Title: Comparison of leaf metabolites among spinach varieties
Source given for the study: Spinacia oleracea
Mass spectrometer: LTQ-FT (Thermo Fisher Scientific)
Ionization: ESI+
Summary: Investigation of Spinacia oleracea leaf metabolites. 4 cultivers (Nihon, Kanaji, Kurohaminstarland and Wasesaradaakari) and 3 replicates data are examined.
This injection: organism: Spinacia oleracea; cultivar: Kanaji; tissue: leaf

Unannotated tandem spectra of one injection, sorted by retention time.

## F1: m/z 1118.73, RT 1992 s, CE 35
Major [> 15 %]	828.75; 912.38; 957.14; 1101.10; 1006.64
Minor [≤ 15 %]	750.38; 756.38

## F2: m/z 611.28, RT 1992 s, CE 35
Major [> 15 %]	450.30; 399.20; 449.23; 398.22; 397.31; 579.23; 448.21
Minor [≤ 15 %]	195.20; 438.10; 236.24; 367.22; 366.17; 437.04; 369.19; 370.30; 196.25; 237.19; 436.24; 197.22; 365.22; 368.21; 578.23

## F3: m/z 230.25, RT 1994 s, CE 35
Major [> 15 %]	212.30

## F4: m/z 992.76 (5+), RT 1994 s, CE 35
Major [> 15 %]	1104.87; 1273.97; 1236.07; 1187.72; 934.63; 1107.38; 756.36; 892.87; 1105.61; 700.96; 944.76; 736.90; 820.80; 1188.78; 1144.71; 755.74; 918.25; 1367.69; 700.33; 830.65; 829.83; 1064.90

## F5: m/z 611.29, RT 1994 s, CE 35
Major [> 15 %]	450.17; 399.22; 449.22; 398.21; 579.25; 397.22; 448.14
Minor [≤ 15 %]	195.09; 366.21; 438.09; 367.25; 365.29; 196.12; 370.25; 437.16; 236.23; 237.18; 562.17; 593.25; 436.10; 368.28; 174.22

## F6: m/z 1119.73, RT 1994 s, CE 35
Major [> 15 %]	1101.60; 980.19; 829.88; 745.19; 828.51; 957.61; 607.91; 681.58; 636.04; 654.08; 990.35
Minor [≤ 15 %]	661.49

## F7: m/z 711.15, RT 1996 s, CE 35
Major [> 15 %]	359.11
Minor [≤ 15 %]	344.07; 353.02; 260.06

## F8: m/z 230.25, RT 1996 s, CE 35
Major [> 15 %]	212.23

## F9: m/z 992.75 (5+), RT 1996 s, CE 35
Major [> 15 %]	1104.66; 1048.58; 1107.49; 944.71; 1274.01; 1376.90; 699.57; 821.19; 892.86; 1245.52; 1105.49; 948.87; 932.67; 764.72; 927.94; 1376.17; 934.66; 912.35
Minor [≤ 15 %]	1235.51; 1188.89; 1108.22; 1065.21

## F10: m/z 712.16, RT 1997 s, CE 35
Major [> 15 %]	360.09; 359.15
Minor [≤ 15 %]	344.08; 345.15; 352.94; 354.08; 260.13; 261.20

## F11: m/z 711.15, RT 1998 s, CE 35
Major [> 15 %]	359.17
Minor [≤ 15 %]	344.06; 353.03; 260.15

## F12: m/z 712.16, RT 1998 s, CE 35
Major [> 15 %]	360.04; 359.04; 344.13
Minor [≤ 15 %]	345.13; 353.00; 354.12; 260.15; 261.14

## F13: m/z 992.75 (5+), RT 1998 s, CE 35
Major [> 15 %]	1144.96; 764.65; 1048.51; 1274.13; 1104.95; 700.66; 949.05; 944.62; 1105.63; 934.76; 1107.43; 1376.59; 830.01; 949.79; 1188.08; 1207.24; 877.89; 955.78; 1064.51; 918.31; 1367.81; 821.27

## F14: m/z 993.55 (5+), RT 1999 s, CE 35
Major [> 15 %]	1105.14; 944.83; 701.02; 1106.12; 1107.47; 1377.06; 1064.76; 765.51; 1048.28; 821.10; 1049.26; 949.33; 1236.91; 1377.71; 1274.96; 912.22; 821.93; 1065.85; 700.15; 934.69; 850.13; 764.21

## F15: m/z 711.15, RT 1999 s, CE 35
Major [> 15 %]	359.07
Minor [≤ 15 %]	344.07; 353.05; 260.07

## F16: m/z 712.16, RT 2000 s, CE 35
Major [> 15 %]	360.09; 359.08
Minor [≤ 15 %]	344.04; 345.18; 353.09; 354.11; 261.08; 260.08

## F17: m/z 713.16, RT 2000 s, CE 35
Major [> 15 %]	360.16; 361.14; 359.12
Minor [≤ 15 %]	344.05; 345.04; 346.14; 354.09; 352.99; 355.04; 261.18; 260.08; 262.09

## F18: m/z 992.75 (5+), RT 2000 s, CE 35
Major [> 15 %]	1105.22; 1107.42; 700.52; 1104.44; 949.26; 1048.15; 934.68; 821.19; 764.69; 1064.72; 944.99; 892.57; 1273.73; 1377.14; 1048.96; 701.40; 1189.09; 918.38; 935.50; 1235.60; 1274.43; 836.15

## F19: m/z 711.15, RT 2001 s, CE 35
Major [> 15 %]	359.09
Minor [≤ 15 %]	344.12; 353.11; 260.16

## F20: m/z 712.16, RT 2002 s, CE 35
Major [> 15 %]	359.13; 360.13
Minor [≤ 15 %]	344.08; 345.13; 353.99; 352.99; 260.11; 261.10

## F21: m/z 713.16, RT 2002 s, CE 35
Major [> 15 %]	361.16; 360.06; 359.07
Minor [≤ 15 %]	344.09; 346.16; 345.11; 355.11; 353.02; 354.07; 260.10; 261.09; 273.22

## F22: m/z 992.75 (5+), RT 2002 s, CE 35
Major [> 15 %]	1105.00; 918.24; 755.88; 1048.34; 764.84; 1188.70; 1236.08; 1273.75; 1065.16; 1145.02; 1107.64; 821.59; 949.08; 1274.62; 1376.63; 1207.39; 805.28
Minor [≤ 15 %]	1055.81; 820.79; 911.69; 934.49; 1019.15

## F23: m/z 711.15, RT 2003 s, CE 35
Major [> 15 %]	359.07
Minor [≤ 15 %]	344.08; 353.08; 260.11

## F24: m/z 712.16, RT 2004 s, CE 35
Major [> 15 %]	360.09; 359.07
Minor [≤ 15 %]	344.13; 345.16; 353.03; 354.02; 260.07; 261.05

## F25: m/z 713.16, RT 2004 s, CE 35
Major [> 15 %]	361.07; 359.09; 360.09
Minor [≤ 15 %]	344.13; 346.14; 345.06; 355.15; 353.00; 354.04; 261.16; 260.05; 343.31; 262.11; 271.05

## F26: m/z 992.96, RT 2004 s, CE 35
Major [> 15 %]	918.42; 830.68; 948.99; 700.79; 944.59; 821.73; 911.80; 764.46; 820.82; 765.11; 934.39; 557.61; 907.52; 756.99; 420.47; 949.60; 926.28; 755.83; 862.10; 746.53; 849.64; 685.07

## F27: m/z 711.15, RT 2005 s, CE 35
Major [> 15 %]	359.06
Minor [≤ 15 %]	344.09; 353.05; 260.14

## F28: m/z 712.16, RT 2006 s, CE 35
Major [> 15 %]	360.12; 359.09
Minor [≤ 15 %]	344.06; 345.12; 353.02; 354.10; 260.13; 261.14

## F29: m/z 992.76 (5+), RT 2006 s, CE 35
Major [> 15 %]	1104.97; 1048.29; 1107.21; 944.94; 1274.31; 1064.95; 1377.05; 821.19; 934.94; 755.91; 892.65; 1145.24; 1376.12; 765.11; 701.02; 1105.75; 911.88; 700.38; 1107.86; 1236.34; 1074.59; 699.21

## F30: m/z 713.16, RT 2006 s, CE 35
Major [> 15 %]	360.08; 361.11; 359.05
Minor [≤ 15 %]	346.19; 355.15; 345.21; 344.15; 354.05; 353.12; 261.10; 260.19; 262.25; 336.04
